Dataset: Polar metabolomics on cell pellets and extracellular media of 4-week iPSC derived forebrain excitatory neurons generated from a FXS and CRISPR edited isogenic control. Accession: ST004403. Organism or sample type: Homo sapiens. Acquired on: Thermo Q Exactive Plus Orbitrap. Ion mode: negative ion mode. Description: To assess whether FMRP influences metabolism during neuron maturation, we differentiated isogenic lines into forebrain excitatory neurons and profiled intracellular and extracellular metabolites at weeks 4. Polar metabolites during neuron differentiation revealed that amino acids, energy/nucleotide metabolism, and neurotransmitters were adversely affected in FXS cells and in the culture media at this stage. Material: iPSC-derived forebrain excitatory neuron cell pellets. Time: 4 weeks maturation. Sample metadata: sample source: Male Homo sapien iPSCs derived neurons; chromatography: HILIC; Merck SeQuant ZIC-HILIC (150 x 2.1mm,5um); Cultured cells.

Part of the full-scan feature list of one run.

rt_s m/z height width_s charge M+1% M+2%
348 203.067 8.3e4 19 - - -
350 207.545 6.0e5 24 - - -
350 158.060 1.9e5 16 - - -
350 144.045 1.9e5 17 - - -
350 104.034 1.2e5 16 - - -
350 174.041 8.1e4 12 - - -
350 338.073 1.9e5 16 1 19 -
350 494.076 8.9e4 17 - - -
351 189.040 5.5e5 14 - - -
351 320.011 1.2e5 13 - - -
353 208.047 9.6e4 12 - - -
354 102.018 9.7e4 19 - - -
355 438.080 3.8e5 17 1 15 -
357 460.062 1.4e5 14 1 12 -
358 194.905 1.0e5 48 - - -
360 204.089 4.9e5 39 - - -
360 155.045 3.5e5 14 - - -
360 117.019 3.3e5 4 - - -
360 167.057 1.6e5 55 - - -
360 116.927 1.2e5 58 - - -
360 106.036 1.2e5 9 - - -
360 208.062 9.2e4 7 - - -
360 180.041 8.7e4 32 - - -
360 189.089 8.7e4 13 - - -
360 179.093 8.4e4 10 - - -
360 178.073 8.2e4 25 - - -
360 242.078 7.9e4 14 - - -
361 97.003 1.3e5 26 - - -
361 109.003 1.1e5 13 - - -
361 134.054 1.0e5 32 - - -
361 149.082 1.0e5 33 - - -
361 214.109 8.9e4 6 - - -
361 137.054 8.8e4 25 - - -
361 129.045 8.7e4 7 - - -
361 123.038 8.5e4 26 - - -
361 215.057 8.0e4 10 - - -
364 213.186 9.5e4 38 - - -
364 164.057 9.1e4 12 - - -
366 100.984 1.6e5 95 - - -
366 228.932 1.4e5 22 - - -
366 123.066 1.0e5 42 - - -
367 243.062 1.8e5 16 - - -
367 127.075 9.9e4 32 - - -
367 74.992 8.0e4 27 - - -
368 162.959 2.8e5 30 - - -
370 133.065 1.5e5 200 - - -
370 122.966 1.0e5 33 - - -
373 194.939 1.4e5 39 - - -
373 206.046 1.0e5 36 - - -
373 294.994 8.7e4 15 - - -
374 153.030 1.3e5 48 - - -
374 192.022 9.2e4 14 - - -
374 148.070 8.7e4 13 - - -
374 126.055 8.4e4 92 - - -
376 117.020 3.0e5 26 - - -
376 203.093 2.9e5 42 - - -
376 230.105 2.3e5 20 - - -
376 148.062 1.7e5 32 - - -
376 219.088 1.4e5 43 - - -
376 168.041 1.2e5 35 - - -
376 215.068 1.1e5 30 - - -
376 174.041 1.1e5 25 - - -
376 187.081 1.1e5 32 - - -
376 160.070 1.1e5 35 - - -
376 136.014 1.0e5 35 - - -
376 174.030 1.0e5 11 - - -
376 179.093 9.7e4 12 - - -
376 217.084 9.6e4 14 - - -
376 216.052 9.2e4 13 - - -
376 151.070 8.9e4 36 - - -
376 109.003 8.3e4 7 - - -
376 121.003 8.2e4 14 - - -
376 134.054 8.1e4 9 - - -
377 220.084 1.3e5 4 - - -
377 92.013 9.7e4 23 - - -
377 124.059 9.5e4 35 - - -
379 135.970 1.2e5 90 - - -
379 152.995 1.2e5 13 - - -
379 156.063 1.1e5 13 - - -
379 185.118 8.3e4 55 - - -
380 228.089 4.4e5 12 - - -
380 255.133 3.5e5 10 1 11 -
380 243.100 2.7e5 5 - - -
380 182.046 2.5e5 29 - - -
380 242.105 2.3e5 10 - - -
380 255.100 2.2e5 9 - - -
380 143.035 2.2e5 43 - - -
380 229.084 2.0e5 12 - - -
380 239.105 2.0e5 19 - - -
380 230.068 1.9e5 3 - - -
380 251.105 1.9e5 4 - - -
380 116.075 1.9e5 16 - - -
380 172.051 1.8e5 30 - - -
380 267.100 1.7e5 4 1 4 -
380 172.070 1.6e5 33 - - -
380 290.037 1.6e5 10 - - -
380 218.068 1.5e5 42 - - -
380 181.051 1.4e5 17 - - -
380 119.043 1.3e5 38 - - -
380 197.058 1.2e5 14 - - -
